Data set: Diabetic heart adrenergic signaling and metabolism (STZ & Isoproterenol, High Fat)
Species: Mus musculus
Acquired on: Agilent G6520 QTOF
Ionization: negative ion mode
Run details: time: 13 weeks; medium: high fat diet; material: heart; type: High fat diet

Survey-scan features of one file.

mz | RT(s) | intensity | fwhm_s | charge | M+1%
777.529 | 440 | 2.6e3 | 126 | - | -
828.530 | 440 | 1.9e3 | 90 | 1 | 47
139.975 | 441 | 3.6e3 | 37 | - | -
284.250 | 441 | 1.4e3 | 11 | - | -
738.477 | 442 | 2.3e3 | 74 | 1 | 54
853.556 | 442 | 1.2e3 | 6 | - | -
653.220 | 442 | 1.1e3 | 25 | - | -
684.571 | 442 | 1.0e3 | 7 | - | -
617.243 | 442 | 8.3e2 | 23 | 1 | 40
757.519 | 443 | 1.1e3 | 13 | - | -
442.115 | 443 | 1.1e3 | 79 | - | -
331.252 | 443 | 1.1e3 | 10 | - | -
804.521 | 443 | 8.7e2 | 6 | - | -
309.263 | 444 | 1.2e3 | 38 | - | -
642.531 | 445 | 9.8e2 | 86 | - | -
484.098 | 445 | 9.6e2 | 66 | 1 | 32
881.486 | 446 | 2.3e3 | 101 | 1 | 63
207.057 | 447 | 4.8e3 | 254 | - | -
803.523 | 447 | 9.9e2 | 37 | - | -
131.056 | 447 | 9.0e2 | 6 | - | -
621.575 | 447 | 8.9e2 | 47 | - | -
146.016 | 448 | 8.9e2 | 96 | - | -
855.554 | 448 | 8.7e2 | 26 | - | -
991.915 | 448 | 8.6e2 | 255 | - | -
271.085 | 449 | 1.4e3 | 67 | - | -
804.531 | 449 | 1.0e3 | 48 | - | -
258.905 | 449 | 1.0e3 | 45 | - | -
479.155 | 449 | 8.6e2 | 79 | - | -
806.520 | 450 | 1.2e3 | 19 | - | -
227.127 | 451 | 1.4e3 | 20 | - | -
751.515 | 452 | 4.0e3 | 101 | - | -
374.156 | 453 | 1.8e3 | 20 | - | -
253.203 | 453 | 1.2e3 | 68 | - | -
141.007 | 453 | 1.1e3 | 44 | - | -
374.158 | 454 | 1.4e3 | 20 | - | -
746.481 | 454 | 9.6e2 | 36 | - | -
173.106 | 455 | 1.5e3 | 14 | - | -
165.041 | 455 | 9.8e2 | 10 | - | -
853.547 | 455 | 9.7e2 | 9 | - | -
227.189 | 456 | 1.1e3 | 8 | - | -
227.187 | 458 | 1.5e3 | 63 | - | -
134.051 | 458 | 1.3e3 | 10 | - | -
853.559 | 458 | 9.8e2 | 16 | - | -
807.467 | 458 | 9.2e2 | 6 | - | -
289.044 | 458 | 8.5e2 | 19 | - | -
483.095 | 459 | 4.4e3 | 59 | - | -
854.544 | 459 | 1.6e3 | 34 | - | -
848.563 | 459 | 8.5e2 | 6 | 1 | 64
830.533 | 460 | 1.1e3 | 32 | - | -
248.959 | 460 | 8.4e2 | 39 | - | -
824.535 | 461 | 1.7e3 | 26 | - | -
846.535 | 461 | 1.6e3 | 27 | - | -
482.098 | 461 | 1.3e3 | 44 | - | -
120.032 | 461 | 1.2e3 | 39 | - | -
115.068 | 462 | 4.7e3 | 13 | - | -
284.249 | 462 | 1.4e3 | 17 | - | -
600.209 | 462 | 1.0e3 | 45 | - | -
289.041 | 462 | 8.6e2 | 10 | - | -
778.531 | 463 | 1.4e3 | 90 | - | -
850.531 | 464 | 1.0e3 | 16 | - | -
832.531 | 464 | 1.0e3 | 21 | - | -
208.060 | 464 | 8.8e2 | 20 | - | -
154.936 | 465 | 1.4e3 | 52 | - | -
465.125 | 465 | 8.4e2 | 6 | - | -
797.502 | 466 | 2.5e3 | 50 | - | -
829.521 | 466 | 1.1e3 | 20 | - | -
407.135 | 466 | 9.5e2 | 35 | - | -
646.581 | 466 | 8.5e2 | 36 | - | -
202.038 | 466 | 8.3e2 | 16 | - | -
805.451 | 467 | 2.2e3 | 28 | - | -
172.087 | 467 | 1.8e3 | 16 | - | -
830.523 | 467 | 1.1e3 | 26 | - | -
575.457 | 468 | 3.1e3 | 55 | - | -
657.545 | 468 | 1.6e3 | 8 | - | -
599.284 | 468 | 1.3e3 | 34 | - | -
331.248 | 468 | 1.3e3 | 104 | - | -
171.091 | 468 | 1.0e3 | 41 | - | -
822.511 | 468 | 9.8e2 | 14 | - | -
596.500 | 469 | 5.0e3 | 55 | 1 | 43
782.529 | 469 | 8.3e2 | 29 | - | -
130.056 | 470 | 1.6e3 | 10 | - | -
284.253 | 471 | 1.1e3 | 19 | - | -
748.733 | 471 | 9.5e2 | 23 | - | -
576.457 | 471 | 9.3e2 | 41 | - | -
764.486 | 472 | 2.1e3 | 57 | - | -
172.946 | 472 | 1.9e3 | 97 | - | -
538.487 | 472 | 1.2e3 | 53 | - | -
855.542 | 472 | 9.4e2 | 12 | - | -
769.488 | 473 | 1.4e3 | 17 | - | -
806.464 | 473 | 1.3e3 | 8 | - | -
807.450 | 473 | 1.2e3 | 11 | - | -
721.467 | 473 | 1.2e3 | 60 | - | -
635.178 | 473 | 1.0e3 | 24 | - | -
247.032 | 473 | 9.1e2 | 22 | - | -
309.261 | 474 | 1.0e3 | 28 | - | -
832.534 | 474 | 9.5e2 | 6 | - | -
871.548 | 475 | 1.4e3 | 34 | 1 | 63
147.034 | 475 | 1.0e3 | 7 | - | -
176.034 | 476 | 1.3e3 | 150 | - | -
886.508 | 476 | 1.1e3 | 33 | - | -
